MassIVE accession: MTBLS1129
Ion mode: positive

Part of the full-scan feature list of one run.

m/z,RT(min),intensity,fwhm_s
550.388,7.02,6.6e4,2
483.999,7.02,5.6e4,3
538.244,7.02,4.5e4,3
269.643,7.02,4.3e4,3
704.579,7.02,3.9e4,4
273.166,7.02,2.9e4,3
760.930,7.02,2.5e4,3
261.650,7.02,2.4e4,4
518.255,7.02,2.3e4,4
520.774,7.02,1.6e4,3
486.775,7.02,1.5e4,2
501.527,7.02,1.2e4,2
503.291,7.02,8.7e3,4
752.940,7.02,8.0e3,3
459.218,7.02,8.0e3,4
730.536,7.02,7.9e3,7
769.916,7.02,6.6e3,3
281.154,7.02,6.3e3,4
464.535,7.03,7.5e4,3
985.613,7.03,6.7e4,3
482.946,7.03,4.9e4,3
485.152,7.03,3.2e4,2
940.532,7.03,1.8e4,3
500.245,7.03,1.7e4,5
486.604,7.03,1.6e4,1
958.542,7.03,1.5e4,3
290.138,7.03,1.4e4,5
252.653,7.03,1.2e4,3
504.712,7.03,1.1e4,2
262.637,7.03,7.0e3,4
421.271,7.03,3.9e4,4
464.703,7.03,2.3e4,2
341.639,7.03,1.7e4,2
487.914,7.03,1.4e4,3
963.956,7.03,1.4e4,2
464.818,7.03,6.2e3,2
502.801,7.04,1.1e4,4
514.333,7.05,4.7e4,3
527.484,7.05,3.7e4,2
184.074,7.05,3.0e4,4
531.310,7.05,2.8e4,3
530.141,7.05,1.5e4,3
781.951,7.05,1.2e4,3
500.800,7.05,1.1e4,3
525.019,7.06,6.1e4,3
528.916,7.06,2.6e4,2
273.674,7.06,1.6e4,3
522.556,7.06,1.1e4,2
491.795,7.06,1.0e4,4
283.664,7.06,8.6e3,3
535.858,7.06,2.3e4,3
294.188,7.06,2.1e4,4
794.992,7.06,1.1e4,3
805.028,7.07,3.7e4,2
282.673,7.07,3.5e4,4
552.333,7.07,2.5e4,3
541.294,7.07,1.0e4,4
291.646,7.07,9.1e3,4
533.307,7.07,9.0e3,3
797.034,7.07,7.3e3,3
535.356,7.07,2.0e4,3
311.162,7.07,1.2e4,4
442.390,7.07,1.1e4,3
512.417,7.07,9.7e3,3
375.215,7.07,7.1e3,3
312.160,7.07,6.4e3,4
600.403,7.08,1.4e4,3
554.333,7.08,1.4e4,3
808.029,7.08,1.1e4,2
592.346,7.08,1.1e4,4
303.193,7.08,1.0e4,4
290.669,7.08,3.9e4,3
546.779,7.08,2.8e4,3
323.639,7.08,1.4e4,4
625.314,7.08,1.3e4,3
626.303,7.08,8.6e3,4
646.278,7.09,1.7e4,4
468.392,7.09,1.3e4,3
332.627,7.09,6.6e3,4
315.649,7.09,6.5e3,3
631.328,7.09,2.3e4,3
473.345,7.09,7.9e3,3
614.337,7.09,7.5e3,3
424.364,7.10,6.3e3,3
429.319,7.10,1.2e4,3
407.336,7.10,6.2e3,3
142.976,7.11,8.8e3,4
97.991,7.11,1.1e4,9
339.290,7.11,9.2e3,8
214.917,7.11,6.9e3,7
125.987,7.12,4.5e4,8
81.521,7.12,1.4e4,10
385.291,7.12,1.1e4,3
84.960,7.12,9.1e3,8
535.330,7.12,8.1e3,3
363.311,7.12,7.0e3,3
508.572,7.13,4.1e4,3
490.330,7.13,3.6e4,3
273.646,7.13,3.6e4,3
367.320,7.13,3.4e4,3
503.246,7.13,2.1e4,3
475.281,7.13,9.3e3,7
478.331,7.14,7.6e3,5
425.267,7.14,7.1e4,3
403.285,7.14,5.2e4,3
221.120,7.14,1.7e4,3
311.255,7.15,1.4e4,3
237.222,7.15,9.1e3,3
413.221,7.15,8.5e3,2
329.270,7.15,8.0e3,4
550.628,7.15,7.3e4,3
550.811,7.15,2.1e4,2
588.343,7.15,2.0e4,3
572.613,7.15,1.7e4,2
513.295,7.15,1.5e4,3
286.684,7.15,9.6e3,2
303.663,7.15,9.3e3,3
344.261,7.15,6.5e3,4
634.338,7.16,1.9e4,3
657.344,7.16,7.4e3,4
569.360,7.16,6.5e3,3
142.979,7.16,8.4e3,8
115.964,7.16,6.7e3,30
399.769,7.17,1.3e4,8
225.911,7.17,7.2e3,8
379.283,7.17,1.4e4,3
110.009,7.18,6.7e3,8
405.261,7.18,1.6e4,15
371.265,7.18,1.4e4,8
282.635,7.19,4.7e4,9
570.277,7.19,8.5e3,3
564.264,7.20,4.4e4,9
341.178,7.20,3.1e4,2
526.549,7.20,2.4e4,3
893.559,7.20,7.0e3,2
867.541,7.20,1.6e4,2
509.312,7.20,1.5e4,1
359.151,7.20,1.0e4,2
582.235,7.20,8.4e3,2
727.562,7.21,1.5e4,2
285.221,7.21,1.5e4,3
534.303,7.21,7.7e3,3
735.419,7.22,6.2e4,3
253.649,7.22,4.8e4,3
300.290,7.22,1.1e4,3
354.296,7.22,1.0e4,15
744.590,7.22,8.3e3,3
751.393,7.22,8.2e3,3
266.170,7.22,6.2e3,3
461.234,7.22,7.0e4,4
971.610,7.22,2.1e4,3
463.251,7.22,2.1e4,5
477.312,7.22,1.9e4,3
478.322,7.22,1.8e4,5
484.250,7.22,1.4e4,5
471.832,7.22,1.2e4,2
261.646,7.22,1.0e4,5
388.392,7.22,6.7e3,3
262.637,7.22,6.3e3,4
486.311,7.23,7.2e4,3
931.648,7.23,5.5e4,2
312.327,7.23,5.4e4,3
445.269,7.23,5.4e4,3
448.318,7.23,5.3e4,3
491.328,7.23,4.1e4,3
468.002,7.23,4.1e4,3
466.942,7.23,4.0e4,2
488.538,7.23,3.5e4,3
969.595,7.23,3.5e4,3
425.303,7.23,3.5e4,3
392.292,7.23,3.3e4,3
469.116,7.23,2.9e4,2
522.251,7.23,2.7e4,5
933.660,7.23,2.7e4,3
447.283,7.23,1.8e4,3
429.780,7.23,1.7e4,3
263.237,7.23,1.6e4,3
468.735,7.23,1.3e4,3
423.286,7.23,1.3e4,3
716.590,7.23,1.2e4,2
953.623,7.23,1.1e4,3
760.868,7.23,1.1e4,4
355.284,7.23,1.0e4,3
468.106,7.23,8.8e3,3
987.569,7.23,8.7e3,3
975.612,7.23,7.9e3,3
926.552,7.23,7.3e3,4
430.789,7.23,6.9e3,3
337.274,7.24,2.8e4,3
470.686,7.24,1.4e4,2
254.151,7.24,1.1e4,3
716.598,7.24,1.1e4,2
282.143,7.24,9.3e3,5
502.261,7.24,9.0e3,5
510.622,7.25,5.1e4,2
530.358,7.25,3.6e4,3
441.781,7.25,9.9e3,3
507.331,7.25,9.7e3,2
733.401,7.25,7.4e3,3
379.283,7.26,4.6e4,3
